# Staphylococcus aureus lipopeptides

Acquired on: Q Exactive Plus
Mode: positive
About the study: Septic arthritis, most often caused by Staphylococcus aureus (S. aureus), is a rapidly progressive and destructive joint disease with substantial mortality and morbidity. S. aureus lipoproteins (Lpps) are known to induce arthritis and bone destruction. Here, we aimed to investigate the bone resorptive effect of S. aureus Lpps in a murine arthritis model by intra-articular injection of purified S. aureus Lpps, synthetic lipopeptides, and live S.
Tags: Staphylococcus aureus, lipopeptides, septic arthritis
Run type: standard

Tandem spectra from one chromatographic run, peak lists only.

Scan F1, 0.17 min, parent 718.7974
ProductMz,Abund
173.8962,4
232.9597,6
334.9121,5
405.8148,5
407.8101,13
425.8210,5
464.7895,5
481.7945,38
482.7981,73
483.7868,47
484.7889,13
499.8004,12
500.8101,6
501.7960,100
502.7961,23
503.7967,16
540.7589,3
557.7767,3
558.7789,25
576.7797,3
577.7715,31
578.7716,11
593.7886,4
595.7818,38
596.7852,6
597.7829,17

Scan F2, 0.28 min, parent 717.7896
ProductMz,Abund
407.8113,7
481.7916,23
482.7988,7
483.7856,35
499.8019,13
500.8009,6
501.7959,100
502.8003,5
575.7786,5
577.7717,34
595.7828,34

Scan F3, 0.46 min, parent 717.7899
ProductMz,Abund
405.8128,5
407.8104,5
481.7911,22
482.7939,6
483.7863,30
499.8007,7
500.7980,5
501.7972,100
502.7986,7
557.7756,4
576.7878,3
577.7706,34
595.7821,36

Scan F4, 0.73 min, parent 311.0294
ProductMz,Abund
72.0319,100
72.0364,46
99.0182,6
156.9027,9
228.1461,6

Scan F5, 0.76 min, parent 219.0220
ProductMz,Abund
72.0315,4
72.0360,3
84.0092,7
102.0197,80
103.0203,5
120.0302,100
121.0308,8
125.0356,17
143.0462,24
214.0165,6

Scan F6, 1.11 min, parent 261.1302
ProductMz,Abund
123.9544,43
124.9557,3
141.9651,13
237.9472,3
247.7977,1
254.8515,1
261.1301,100

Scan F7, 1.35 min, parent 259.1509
ProductMz,Abund
121.9574,52
139.9679,17
141.9638,3
235.9500,6
253.9597,3
259.1509,100

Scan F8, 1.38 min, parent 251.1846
ProductMz,Abund
59.0492,9
113.9633,12
115.9590,35
131.9739,7
133.9695,100
151.9800,9
227.9557,5

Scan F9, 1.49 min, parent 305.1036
ProductMz,Abund
130.9786,17
148.9891,40
187.0048,4
189.0205,4
205.0149,12
207.0307,100
208.0330,5
245.0460,15
247.0619,61
303.0876,15
305.1039,39

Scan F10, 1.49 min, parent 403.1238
ProductMz,Abund
191.0583,27
209.0690,11
231.0902,9
247.0846,7
249.1000,56
249.1241,3
287.1168,10
289.1311,54
305.1269,4
307.1418,100
308.1459,7
309.1376,7
403.1227,11

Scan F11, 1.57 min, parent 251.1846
ProductMz,Abund
59.0492,4
113.9633,12
115.9589,33
131.9739,7
133.9695,100
151.9800,11
227.9557,4

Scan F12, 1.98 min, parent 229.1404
ProductMz,Abund
55.9717,1
115.9638,14
124.9396,1
133.9738,6
229.1403,100

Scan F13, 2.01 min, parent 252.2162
ProductMz,Abund
113.9632,4
115.9639,100
116.9616,4
133.9751,57
134.9711,17
151.9803,3
229.9560,16
247.9668,20

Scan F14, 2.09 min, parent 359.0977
ProductMz,Abund
193.0735,4
219.0896,14
245.1055,25
263.1159,100
264.1192,5
265.1116,26

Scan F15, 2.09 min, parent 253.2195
ProductMz,Abund
115.9637,100
133.9743,64
229.9564,14
247.9669,18

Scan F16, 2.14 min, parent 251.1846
ProductMz,Abund
89.0594,5
113.9633,11
115.9589,30
131.9738,8
133.9694,100
151.9799,10
227.9556,3

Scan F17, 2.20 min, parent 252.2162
ProductMz,Abund
89.0593,10
115.9639,100
116.9612,4
116.9716,4
133.9751,57
134.9713,16
229.9565,12
247.9668,22

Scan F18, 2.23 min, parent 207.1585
ProductMz,Abund
116.0518,4
123.9641,10
131.9742,10
141.9745,100
142.9781,4
164.9907,26
184.0211,37

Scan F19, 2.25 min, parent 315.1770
ProductMz,Abund
60.0900,1
97.9577,1
131.9778,1
206.1506,1
312.1699,1
315.1766,100

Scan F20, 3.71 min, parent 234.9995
ProductMz,Abund
50.9094,10
58.9605,25
99.9866,100
117.9970,64
121.9574,50
136.0074,12
139.9673,22
179.1060,29
188.9682,13
206.9780,28
211.9404,18

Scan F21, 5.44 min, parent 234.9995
ProductMz,Abund
59.9935,11
76.9709,12
99.9866,100
117.9973,73
121.9575,26
136.0081,17
179.1057,16
193.9296,19
205.0664,12
206.9781,50
211.9396,28

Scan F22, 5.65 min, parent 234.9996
ProductMz,Abund
57.0699,28
58.9605,22
76.1091,12
90.9827,13
99.9867,100
117.9971,78
121.9575,23
152.0123,24
179.1058,27
198.1797,12
206.9767,21
211.9383,19
225.8273,11

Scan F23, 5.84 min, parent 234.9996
ProductMz,Abund
57.0701,16
58.9605,11
76.9708,10
86.1013,10
93.8604,10
99.9865,100
117.9972,61
121.9572,22
149.8782,12
152.0129,19
179.1053,17
188.9672,13
206.9783,45
211.9403,43

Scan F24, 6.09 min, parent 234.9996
ProductMz,Abund
57.0700,16
58.9606,13
88.0212,8
99.9866,100
107.0447,8
117.9970,43
121.9576,15
136.0084,9
152.0128,10
179.1061,10
188.9675,16
190.8135,8
206.9785,36
211.9400,12

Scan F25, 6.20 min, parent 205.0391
ProductMz,Abund
121.9657,14
139.9763,100
162.9921,30
182.0231,43
205.0392,5

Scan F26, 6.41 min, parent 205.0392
ProductMz,Abund
121.9657,13
139.9763,100
162.9921,29
182.0230,45
205.0386,4

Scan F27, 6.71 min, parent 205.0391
ProductMz,Abund
121.9656,11
139.9763,100
162.9921,30
182.0230,46
205.0387,4

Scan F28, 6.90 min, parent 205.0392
ProductMz,Abund
121.9658,12
139.9763,100
162.9921,28
182.0231,40
205.0391,5

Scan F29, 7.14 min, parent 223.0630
ProductMz,Abund
91.0571,4
121.0641,7
126.0874,4
139.9765,17
165.0542,7
181.0032,4
199.9952,4
207.0304,11
223.0629,100

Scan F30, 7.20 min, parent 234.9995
ProductMz,Abund
57.0699,65
58.9605,15
76.9707,13
99.9865,100
117.9968,64
121.9575,12
136.0070,14
179.0695,15
179.1061,18
188.9676,34
206.9780,44
211.9401,17
217.1222,13

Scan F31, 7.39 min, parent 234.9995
ProductMz,Abund
57.0701,54
58.9605,14
76.9706,10
94.9454,7
96.0239,7
99.9867,100
100.9811,7
117.9972,78
136.0078,17
152.0123,10
179.0691,29
179.1066,12
206.9783,36
211.9396,13

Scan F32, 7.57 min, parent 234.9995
ProductMz,Abund
57.0700,65
58.9605,14
99.9866,100
117.0144,7
117.9972,65
121.9577,8
136.0077,15
139.9681,7
152.0129,7
157.9128,6
179.0697,45
179.1063,28
188.9679,28
193.9302,11
206.9783,52
211.9395,31
211.9832,8
217.1219,14

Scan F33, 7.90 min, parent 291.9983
ProductMz,Abund
54.9022,6
72.0107,32
72.0150,100
115.9591,24
133.9697,45
163.1760,5
180.1961,6
227.9552,23
227.9767,6
249.1845,9

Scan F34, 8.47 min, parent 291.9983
ProductMz,Abund
53.9487,5
72.0102,17
72.0145,98
113.9638,8
115.9591,10
133.9695,40
227.9547,5
249.1837,100
250.1877,24

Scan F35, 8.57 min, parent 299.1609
ProductMz,Abund
115.9017,2
133.8427,3
243.1010,4
281.0500,9
284.0331,3
285.0288,3
299.1604,100

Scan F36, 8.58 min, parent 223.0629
ProductMz,Abund
57.0700,12
58.0731,2
71.9378,2
80.0936,2
83.0494,2
91.0568,2
138.0632,3
139.9762,24
147.9852,3
162.0990,3
165.0535,21
166.0573,38
167.0586,5
179.1059,3
180.1093,35
181.0026,12
181.1128,3
192.9798,3
194.1251,5
204.1086,2
207.0314,21
223.0627,100

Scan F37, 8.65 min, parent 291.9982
ProductMz,Abund
133.9691,10
249.1842,100
250.1877,20

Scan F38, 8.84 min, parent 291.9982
ProductMz,Abund
98.0868,5
115.9588,10
133.9692,33
143.8471,4
153.0652,4
156.9858,6
227.9560,10
249.1841,100
250.1868,19

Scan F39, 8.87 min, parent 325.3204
ProductMz,Abund
54.9586,3
57.0700,4
131.9736,5
149.9842,4
190.0322,7
208.0423,76
226.0536,3
325.3202,100

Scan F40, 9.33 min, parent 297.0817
ProductMz,Abund
50.0711,18
91.0572,23
97.8924,21
102.9899,18
107.9624,17
210.8504,19
257.1270,31
281.0514,100
282.0527,40
284.0314,93
285.0272,90
